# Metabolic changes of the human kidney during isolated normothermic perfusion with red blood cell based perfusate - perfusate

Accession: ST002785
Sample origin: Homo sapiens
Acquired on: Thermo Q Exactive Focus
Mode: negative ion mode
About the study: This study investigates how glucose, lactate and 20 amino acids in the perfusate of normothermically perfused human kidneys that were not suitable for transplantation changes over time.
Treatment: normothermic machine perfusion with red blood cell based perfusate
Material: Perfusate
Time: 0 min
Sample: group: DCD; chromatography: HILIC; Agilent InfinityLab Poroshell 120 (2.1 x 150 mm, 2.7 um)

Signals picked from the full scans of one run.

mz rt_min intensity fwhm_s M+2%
357.113 2.99 4.5e4 20 -
280.042 3.00 7.0e4 20 -
257.939 3.01 1.5e5 122 -
179.860 3.01 1.1e5 93 -
122.033 3.02 8.3e4 21 -
243.062 3.02 7.4e4 29 -
174.059 3.07 6.2e4 44 -
344.051 3.07 4.5e4 20 -
837.001 3.07 3.4e4 9 -
182.856 3.08 1.1e5 93 -
202.928 3.11 4.9e4 88 -
187.002 3.14 1.4e5 28 -
209.934 3.15 6.5e4 48 -
198.026 3.15 3.8e4 20 -
150.056 3.17 9.8e4 22 -
174.861 3.18 1.8e5 94 -
152.023 3.18 7.0e4 23 -
383.134 3.18 4.2e4 40 -
222.080 3.19 6.8e4 65 -
213.963 3.19 5.6e4 74 -
279.011 3.20 1.5e5 27 -
838.666 3.20 3.5e4 21 -
281.054 3.21 1.2e5 26 -
276.931 3.21 9.2e4 39 -
281.008 3.21 5.4e4 26 -
189.000 3.21 5.0e4 23 -
174.002 3.21 3.4e4 23 -
92.025 3.21 3.0e5 26 -
277.014 3.21 1.6e5 25 -
172.005 3.21 7.8e4 22 -
353.986 3.21 3.8e4 4 -
319.240 3.22 4.1e4 44 -
837.002 3.23 4.1e4 3 -
136.028 3.24 2.4e5 28 -
135.072 3.24 5.8e4 19 -
232.801 3.26 4.3e4 14 -
213.017 3.26 3.6e4 48 -
407.988 3.27 4.0e4 24 -
116.004 3.27 1.9e5 101 -
174.008 3.28 1.0e5 29 -
200.931 3.28 9.8e4 94 -
498.990 3.28 4.2e4 14 -
234.931 3.29 5.2e4 28 -
118.001 3.30 1.4e5 92 -
141.011 3.30 3.4e4 25 -
836.004 3.30 4.8e4 17 -
517.989 3.30 4.4e4 28 -
188.035 3.32 8.3e4 29 -
222.010 3.32 7.0e4 74 -
331.479 3.32 5.1e4 18 -
466.983 3.32 4.4e4 30 -
311.911 3.32 4.4e4 29 -
498.324 3.32 3.8e4 11 -
836.669 3.32 3.7e4 19 -
497.659 3.32 3.4e4 21 -
462.989 3.33 1.4e5 28 -
314.905 3.33 6.3e4 32 -
434.892 3.33 3.9e4 25 -
94.990 3.33 1.2e5 46 -
329.482 3.33 1.1e5 27 -
312.908 3.34 1.4e5 39 -
301.982 3.34 1.2e5 25 -
329.922 3.34 1.0e5 40 -
328.484 3.34 8.7e4 24 -
291.209 3.34 5.0e4 66 -
838.998 3.34 4.2e4 5 -
358.979 3.34 3.9e4 27 -
200.951 3.34 3.6e4 32 -
464.986 3.35 1.0e5 28 -
460.992 3.35 1.0e5 28 -
299.985 3.35 6.2e4 23 -
305.976 3.35 4.5e4 20 -
515.992 3.35 4.0e4 22 -
96.987 3.35 3.7e4 20 -
91.967 3.35 1.2e5 44 -
246.982 3.35 8.9e4 31 -
356.982 3.35 8.2e4 20 -
258.921 3.36 6.9e4 29 -
210.931 3.36 2.2e5 53 -
354.985 3.36 7.2e4 19 -
134.990 3.36 4.3e4 7 -
324.944 3.36 4.2e4 40 -
185.022 3.37 1.5e5 35 -
499.656 3.38 3.7e4 19 -
106.923 3.38 2.8e5 41 -
198.934 3.38 8.0e4 92 -
199.970 3.39 2.0e5 32 -
332.915 3.39 1.7e5 42 -
248.979 3.39 1.5e5 29 -
330.481 3.39 1.1e5 24 -
303.979 3.39 9.9e4 28 -
224.007 3.39 9.2e4 83 -
169.007 3.39 8.3e4 93 -
178.949 3.39 5.6e4 39 -
253.019 3.39 5.5e4 25 -
199.954 3.39 4.7e4 37 -
283.051 3.39 4.4e4 26 -
356.915 3.39 4.2e4 35 -
251.945 3.39 1.2e5 46 -
838.001 3.39 5.9e4 14 -
